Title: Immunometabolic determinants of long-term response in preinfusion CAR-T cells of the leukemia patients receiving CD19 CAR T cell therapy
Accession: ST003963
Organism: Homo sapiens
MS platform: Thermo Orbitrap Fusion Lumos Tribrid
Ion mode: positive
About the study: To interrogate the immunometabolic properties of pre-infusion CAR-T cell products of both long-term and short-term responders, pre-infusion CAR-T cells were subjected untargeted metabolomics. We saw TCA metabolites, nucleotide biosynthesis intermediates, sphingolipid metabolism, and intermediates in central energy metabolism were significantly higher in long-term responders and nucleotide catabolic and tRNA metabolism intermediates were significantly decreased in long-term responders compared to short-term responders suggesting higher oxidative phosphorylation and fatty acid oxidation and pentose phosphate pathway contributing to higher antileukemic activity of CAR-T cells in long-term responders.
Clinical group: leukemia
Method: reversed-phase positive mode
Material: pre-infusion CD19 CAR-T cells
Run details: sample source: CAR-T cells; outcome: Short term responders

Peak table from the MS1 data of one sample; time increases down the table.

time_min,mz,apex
7.79,177.0547,3.2e5
7.79,625.3199,2.1e5
7.80,116.0525,7.4e5
7.80,149.0234,5.9e5
7.80,213.1305,2.7e5
7.80,316.3213,2.6e5
7.80,209.1536,1.6e5
7.83,124.0523,9.4e5
7.83,282.2792,5.1e5
7.83,300.2899,2.5e5
7.84,139.9878,8.7e5
7.84,378.2122,2.2e5
7.85,505.4114,1.7e5
7.86,398.2414,1.4e6
7.86,421.3175,9.8e5
7.86,419.3019,5.6e5
7.86,768.5391,4.4e5
7.86,437.1937,4.1e5
7.86,432.2383,3.2e5
7.86,434.3128,3.0e5
7.86,178.2862,2.8e5
7.86,119.0855,2.7e5
7.86,292.2021,2.2e5
7.86,460.2696,1.8e5
7.86,751.5114,1.7e5
7.88,304.3001,5.9e5
7.89,123.0552,9.0e5
7.90,311.1855,9.0e5
7.90,237.1851,6.7e5
7.90,255.1952,5.6e5
7.90,333.1675,3.4e5
7.90,209.1172,2.1e5
7.90,237.1122,1.5e5
7.90,255.1228,1.4e5
7.91,327.0084,8.2e5
7.91,331.0024,2.3e5
7.91,297.1333,1.7e5
7.92,256.2999,6.2e5
7.92,362.2176,5.8e5
7.93,124.0869,9.9e5
7.93,126.1023,2.4e5
7.93,453.1887,2.0e5
7.94,154.9902,5.5e5
7.94,111.0916,3.4e5
7.94,110.0712,2.9e5
7.94,418.2439,2.7e5
7.94,140.0817,2.4e5
7.97,116.0525,6.8e5
7.97,169.9772,2.3e5
7.97,186.9563,2.0e5
7.98,178.2829,3.5e5
7.98,321.3154,2.0e5
8.00,111.0201,8.1e5
8.01,118.0862,1.4e6
8.01,113.9636,1.1e6
8.01,139.9878,9.7e5
8.02,283.1903,2.7e5
8.03,131.1178,4.8e5
8.03,137.9874,1.7e5
8.04,124.0523,1.0e6
8.04,139.9878,8.7e5
8.04,178.2828,4.5e5
8.04,385.3468,1.9e5
8.04,285.0944,1.8e5
8.05,337.2353,6.8e5
8.05,448.2179,3.4e5
8.06,297.2426,1.1e6
8.06,124.0523,9.6e5
8.06,279.2319,4.8e5
8.06,378.2124,3.4e5
8.06,425.1496,1.6e5
8.07,331.1307,1.1e6
8.07,458.2540,9.2e5
8.07,123.0552,8.3e5
8.07,178.2852,7.1e5
8.07,846.4422,6.0e5
8.07,404.2198,4.0e5
8.07,140.0817,3.7e5
8.07,537.1663,3.2e5
8.07,111.0916,3.0e5
8.07,851.3977,2.6e5
8.07,133.0643,1.5e5
8.08,397.2010,7.8e5
8.08,446.2538,7.7e5
8.08,295.1177,6.4e5
8.08,118.0651,5.5e5
8.08,330.3368,4.6e5
8.08,107.0854,3.8e5
8.08,483.2495,2.3e5
8.08,823.3794,2.2e5
8.08,445.2462,2.1e5
8.08,117.0698,2.0e5
8.08,115.0541,1.9e5
8.08,128.9507,1.8e5
8.08,202.0887,1.7e5
8.09,113.9636,1.2e6
8.09,325.1809,3.2e5
8.09,338.2386,1.5e5
8.12,295.1906,2.3e5
8.12,502.2935,2.0e5
8.13,235.1330,3.1e5
8.13,285.1881,3.0e5
8.13,250.1188,2.2e5
8.13,427.2670,1.9e5
8.14,313.2376,1.7e5
8.14,431.0682,1.7e5
8.15,267.2319,1.6e5
8.16,124.0869,9.8e5
8.16,126.1025,1.9e5
8.16,111.0916,1.8e5
8.17,485.2381,1.5e5
8.18,139.9878,1.1e6
8.18,628.1848,4.0e5
8.19,113.9636,1.0e6
8.19,123.0552,8.1e5
8.20,383.1679,1.6e5
8.21,355.0701,9.0e5
8.21,378.2124,2.9e5
8.21,259.2088,2.4e5
8.23,172.1695,2.3e5
8.24,402.3579,1.5e5
8.25,122.0964,1.5e6
8.25,332.3314,9.7e5
8.25,453.1677,8.5e5
8.25,851.3978,3.4e5
8.25,830.6846,2.3e5
8.25,355.2665,2.1e5
8.25,369.2618,1.9e5
8.25,227.2007,8.5e5
8.25,633.1393,6.6e5
8.25,178.2856,5.2e5
8.25,802.6625,3.5e5
8.25,191.1795,2.5e5
8.25,627.5350,2.1e5
8.27,400.3424,1.0e6
8.28,113.9636,9.9e5
8.28,251.1278,6.5e5
8.28,195.1016,3.8e5
8.28,181.1588,2.3e5
8.28,167.0702,1.8e5
8.29,119.0855,1.5e6
8.29,460.2697,8.2e5
8.29,281.1384,6.7e5
8.29,124.0868,5.3e5
8.29,135.0803,4.1e5
8.29,488.3011,3.8e5
8.29,473.2649,3.7e5
8.29,397.2011,2.1e5
8.29,446.2542,2.0e5
8.29,295.1174,1.8e5
8.29,135.1167,1.7e5
8.30,335.2197,4.3e5
8.30,432.2589,2.6e5
8.31,295.2270,1.0e6
8.31,288.2534,3.5e5
8.31,502.2934,3.5e5
8.31,149.0597,1.7e5
8.31,337.1049,1.5e5
8.32,111.0201,1.3e6
8.32,124.0523,1.0e6
8.32,140.0817,4.0e5
8.32,115.9640,2.5e5
8.32,122.0712,1.6e5
8.33,378.2125,7.9e5
8.33,186.1853,2.1e5
8.33,464.3584,1.6e5
8.34,116.0525,1.1e6
8.35,426.3583,5.5e5
8.35,178.2830,4.3e5
8.35,170.0963,2.0e5
8.35,349.1989,1.8e5
8.37,110.0199,3.1e5
8.37,124.0868,1.3e6
8.38,392.2547,1.2e6
8.38,124.0523,9.3e5
8.38,342.3368,2.5e5
8.38,308.1970,2.4e5
8.38,265.2164,1.7e5
8.40,124.0869,6.8e5
8.40,326.3783,2.1e5
8.41,354.2854,2.2e5
8.41,335.2403,1.6e5
8.42,126.1025,2.1e5
8.42,267.1956,1.7e5
8.42,128.1182,1.7e5
8.43,358.3682,4.0e5
8.43,367.2458,3.6e5
8.43,327.2531,3.1e5
8.43,309.3266,1.7e5
8.43,341.2143,1.6e5
8.45,614.6435,5.1e5
8.45,629.5506,4.6e5
8.45,603.5351,2.5e5
8.46,430.3893,1.3e6
8.46,368.3524,6.0e5
8.46,642.6661,2.8e5
8.46,355.2300,2.1e5
8.46,281.1384,1.8e5
8.46,494.8121,6.9e5
8.46,453.1678,3.9e5
8.46,432.2383,2.5e5
8.46,417.2179,2.4e5
8.46,460.2698,2.3e5
8.47,124.0868,9.1e5
8.47,141.9833,5.3e5
8.47,178.2848,4.7e5
8.47,296.2304,1.5e5
8.49,200.2009,7.8e5
8.49,477.1805,2.8e5
8.49,138.9952,1.6e5
8.50,162.9069,1.7e5
8.50,226.9516,1.6e5
8.51,293.1748,2.2e5
8.53,526.2931,6.9e5
8.53,197.1536,2.3e5
8.54,139.9878,1.4e6
8.54,178.2851,6.4e5
8.54,111.0916,3.6e5
8.54,353.2508,3.2e5
8.54,219.1955,3.1e5
8.54,612.6284,1.9e5
8.54,140.9956,1.7e5
8.55,360.3626,1.2e6
8.55,184.9856,7.4e5
8.55,630.5541,2.1e5
8.56,110.0712,2.8e5
8.56,112.0868,1.8e5
8.57,369.1828,9.5e5
8.57,112.0178,6.7e5
8.57,178.2825,4.7e5
8.57,165.9828,4.5e5
8.57,195.9935,4.4e5
8.57,223.9885,4.2e5
8.57,140.0817,4.0e5
8.57,605.5503,2.2e5
8.57,313.1203,2.1e5
8.57,646.4743,1.8e5
8.57,243.2018,1.6e5
8.57,386.2093,1.5e5
8.57,209.1172,1.5e5
8.58,325.2011,4.9e5
8.58,494.8121,4.3e5
8.59,602.4480,2.0e5
8.60,502.2933,1.4e6
8.60,428.3736,5.7e5
8.60,361.2740,3.0e5
8.60,493.3347,2.2e5
8.60,558.4212,2.2e5
8.61,514.3952,2.7e5
8.61,522.3556,2.2e5
8.61,546.3539,1.6e5
8.62,284.2404,1.5e5
8.63,140.0817,1.1e6
8.63,124.0523,8.8e5
8.63,113.0708,7.2e5
8.63,163.0977,4.0e5
8.63,128.1182,3.3e5
8.63,179.0929,2.7e5
8.63,470.3690,2.6e5
8.63,197.1034,1.6e5
8.65,327.0783,3.2e5
8.65,426.3430,2.1e5
8.65,382.3165,1.6e5
8.67,296.2586,1.5e5
8.68,111.0916,6.1e5
8.69,502.2933,3.2e5
8.70,528.3088,5.5e5
8.71,297.2426,1.0e6
8.71,279.2319,7.6e5
8.71,335.2200,2.0e5
8.71,367.2461,1.6e5
8.72,139.9878,1.4e6
8.72,140.0817,7.3e5
8.73,544.3403,4.2e5
8.73,311.2219,2.9e5
8.73,321.2425,1.7e5
8.73,636.4237,1.6e5
8.75,200.2009,3.5e5
8.76,124.0523,8.1e5
8.77,282.2792,4.7e5
8.77,399.1934,3.6e5
8.77,251.2006,1.7e5
8.78,512.4681,2.6e5
8.78,269.2111,2.4e5
8.79,486.4524,7.6e5
8.79,484.4366,4.7e5
8.79,554.2879,3.3e5
8.79,271.2268,2.5e5
8.79,140.0681,1.5e5
8.80,267.1721,8.0e5
8.81,223.1877,1.6e5
8.81,449.3275,1.5e5
8.82,235.1694,7.3e5
8.82,179.0928,6.2e5
8.82,163.0977,6.2e5
8.82,429.0889,3.1e5
8.82,197.1033,3.0e5
8.82,525.1804,2.4e5
8.82,121.0634,1.7e5
8.83,367.2456,2.2e5
8.83,249.1850,2.0e5
8.84,204.1382,1.3e6
8.84,178.2860,5.3e5
8.84,123.0803,3.3e5
8.84,241.1868,1.8e5
8.86,140.0817,1.3e6
8.86,486.4524,7.9e5
8.86,484.4367,3.7e5
8.86,161.0821,2.2e5
8.87,111.0201,1.1e6
8.87,296.2586,1.6e5
8.87,241.2166,1.6e5
8.88,139.9878,1.3e6
8.88,530.2880,7.2e5
8.88,725.5585,2.5e5
8.88,372.2746,1.8e5
8.89,124.0523,8.5e5
8.89,202.0884,1.7e5
8.90,241.2130,2.4e5
8.93,298.2742,5.6e5
8.93,660.4900,2.5e5
8.93,243.2046,2.4e5
8.93,355.2251,1.9e5
8.93,520.3398,1.9e5
8.93,178.2839,6.4e5
8.93,163.0752,3.6e5
8.93,394.3293,2.2e5
8.93,354.3368,1.6e5
8.94,616.4635,3.6e5
8.94,214.2165,2.7e5
8.94,372.3473,1.6e5
8.96,447.0993,1.6e5
8.97,572.4372,3.6e5
8.97,556.3038,2.3e5
8.99,277.1798,5.0e5
8.99,528.4111,4.0e5
8.99,262.1438,3.3e5
8.99,213.1669,3.1e5
8.99,777.5828,1.5e5
9.00,124.0523,7.6e5
9.00,484.3846,4.0e5
9.01,139.9878,1.4e6
9.01,421.2328,5.6e5
9.01,299.1620,4.8e5
9.01,100.5099,4.6e5
9.01,111.5218,2.0e5
9.01,202.0881,1.9e5
9.01,113.0166,1.5e5
9.02,472.3402,4.3e5
9.02,440.3586,3.5e5
9.03,140.0817,6.6e5
9.03,804.5518,4.6e5
9.03,488.3586,2.1e5
9.04,395.2769,1.3e6
9.04,396.3320,2.9e5
9.05,113.0708,6.9e5
9.05,335.2789,3.1e5
9.05,373.2951,3.0e5
9.05,390.3218,2.4e5
9.05,444.3326,1.7e5
9.05,352.3058,1.6e5
9.05,400.3058,1.6e5
9.06,831.5713,4.2e5
9.06,291.2532,2.5e5
9.06,773.6545,2.0e5
9.06,308.2798,2.0e5
9.06,879.7028,1.9e5
9.06,854.5679,1.6e5
9.06,788.6775,1.6e5
9.07,111.0201,1.1e6
9.07,550.6289,2.5e5
9.07,676.5473,2.1e5
9.07,755.5414,1.6e5
9.08,126.1025,9.2e5
9.08,124.0523,7.6e5
9.08,226.0977,2.6e5
9.08,454.2931,2.1e5
9.08,572.3354,1.6e5
9.08,269.2111,1.5e5
9.09,178.2858,7.0e5
9.09,200.2009,3.5e5
9.09,258.2428,2.3e5
9.11,720.5902,8.8e5
9.11,116.0525,6.7e5
9.11,130.1589,6.2e5
9.11,829.7454,4.2e5
9.11,748.5835,4.1e5
9.11,530.3246,3.7e5
9.11,394.3292,2.3e5
9.11,838.6292,2.2e5
9.11,372.3472,1.7e5
9.11,354.3369,1.6e5
9.11,828.5514,1.5e5
9.12,178.2828,6.2e5
9.13,111.0201,1.2e6
9.14,297.0826,6.7e5
9.14,279.1591,5.8e5
9.14,281.0511,3.1e5
9.14,248.0590,3.0e5
9.14,389.1121,2.7e5
